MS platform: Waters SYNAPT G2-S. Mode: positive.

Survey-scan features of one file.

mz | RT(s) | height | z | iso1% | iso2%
190.107 | 104 | 1.1e3 | - | - | -
280.094 | 104 | 1.0e3 | - | - | -
135.055 | 104 | 7.7e2 | - | - | -
216.102 | 104 | 6.8e2 | - | - | -
329.046 | 104 | 6.6e2 | - | - | -
311.164 | 104 | 6.6e2 | - | - | -
126.091 | 104 | 6.5e2 | - | - | -
246.052 | 104 | 6.4e2 | - | - | -
299.159 | 104 | 6.4e2 | - | - | -
224.127 | 104 | 5.6e2 | - | - | -
140.034 | 104 | 5.6e2 | - | - | -
323.061 | 104 | 5.5e2 | - | - | -
181.086 | 104 | 4.9e2 | - | - | -
230.092 | 105 | 2.0e3 | 1 | 17 | -
184.133 | 105 | 1.4e3 | - | - | -
147.092 | 105 | 6.5e2 | - | - | -
176.106 | 105 | 6.3e2 | - | - | -
288.180 | 105 | 5.6e2 | - | - | -
179.070 | 105 | 5.0e2 | - | - | -
122.023 | 106 | 2.4e3 | - | - | -
248.102 | 106 | 1.5e3 | 1 | 24 | -
210.075 | 106 | 1.1e3 | - | - | -
151.076 | 106 | 8.5e2 | - | - | -
761.210 | 106 | 7.0e2 | - | - | -
231.081 | 106 | 6.4e2 | - | - | -
427.172 | 106 | 5.6e2 | - | - | -
149.070 | 107 | 2.7e3 | - | - | -
324.058 | 107 | 2.6e3 | 1 | 17 | 12
122.047 | 107 | 1.6e3 | - | - | -
226.068 | 107 | 1.2e3 | - | - | -
124.039 | 107 | 9.6e2 | - | - | -
308.084 | 107 | 8.8e2 | - | - | -
282.110 | 107 | 8.7e2 | - | - | -
215.102 | 107 | 8.1e2 | - | - | -
319.106 | 107 | 7.7e2 | - | - | -
249.068 | 107 | 7.1e2 | - | - | -
345.153 | 107 | 5.1e2 | - | - | -
271.172 | 107 | 4.9e2 | - | - | -
228.062 | 108 | 2.8e3 | 1 | 24 | -
257.113 | 108 | 2.7e3 | 1 | 18 | -
760.217 | 108 | 2.1e3 | 1 | 54 | 25
832.237 | 108 | 2.1e3 | 1 | 79 | 77
106.028 | 108 | 1.8e3 | - | - | -
137.061 | 108 | 1.7e3 | - | - | -
266.136 | 108 | 1.3e3 | - | - | -
119.060 | 108 | 9.3e2 | - | - | -
354.984 | 108 | 8.6e2 | - | - | -
243.097 | 108 | 8.3e2 | - | - | -
154.061 | 108 | 6.9e2 | - | - | -
213.122 | 108 | 6.9e2 | - | - | -
280.151 | 108 | 6.4e2 | - | - | -
240.159 | 108 | 6.2e2 | - | - | -
449.100 | 108 | 6.0e2 | - | - | -
245.095 | 108 | 5.5e2 | - | - | -
355.069 | 108 | 5.1e2 | - | - | -
186.089 | 108 | 5.0e2 | - | - | -
152.107 | 109 | 2.7e3 | - | - | -
103.054 | 109 | 2.1e3 | - | - | -
266.018 | 109 | 2.1e3 | 1 | 15 | -
180.149 | 109 | 1.9e3 | - | - | -
193.133 | 109 | 1.7e3 | - | - | -
281.992 | 109 | 1.6e3 | 1 | 17 | 18
250.044 | 109 | 1.4e3 | 1 | 20 | -
122.060 | 109 | 1.2e3 | - | - | -
159.091 | 109 | 1.2e3 | - | - | -
210.087 | 109 | 1.2e3 | 1 | 18 | -
118.064 | 109 | 1.1e3 | - | - | -
138.054 | 109 | 1.0e3 | - | - | -
509.047 | 109 | 8.8e2 | - | - | -
370.959 | 109 | 8.8e2 | - | - | -
493.073 | 109 | 8.7e2 | - | - | -
270.076 | 109 | 7.3e2 | - | - | -
167.081 | 109 | 7.2e2 | - | - | -
209.128 | 109 | 6.8e2 | - | - | -
253.155 | 109 | 6.5e2 | - | - | -
836.234 | 109 | 5.7e2 | - | - | -
213.125 | 109 | 5.4e2 | - | - | -
330.226 | 109 | 5.0e2 | - | - | -
141.102 | 110 | 7.8e2 | - | - | -
234.049 | 110 | 5.2e2 | - | - | -
121.076 | 111 | 9.8e2 | - | - | -
297.122 | 112 | 6.2e2 | - | - | -
139.123 | 113 | 6.4e2 | - | - | -
212.035 | 115 | 9.4e2 | - | - | -
115.062 | 115 | 8.4e2 | - | - | -
289.046 | 115 | 7.2e2 | - | - | -
143.082 | 115 | 6.8e2 | - | - | -
511.033 | 116 | 5.1e2 | - | - | -
206.045 | 117 | 2.5e3 | - | - | -
154.097 | 117 | 1.3e3 | - | - | -
124.076 | 117 | 1.2e3 | 1 | 12 | -
389.100 | 117 | 5.5e2 | - | - | -
375.046 | 117 | 5.4e2 | - | - | -
527.003 | 117 | 5.1e2 | - | - | -
136.048 | 118 | 2.7e3 | - | - | -
520.338 | 118 | 1.2e3 | - | - | -
183.113 | 119 | 2.3e3 | 1 | 14 | -
128.107 | 119 | 9.6e2 | - | - | -
834.228 | 119 | 7.8e2 | - | - | -
496.338 | 120 | 1.1e3 | 1 | 36 | -
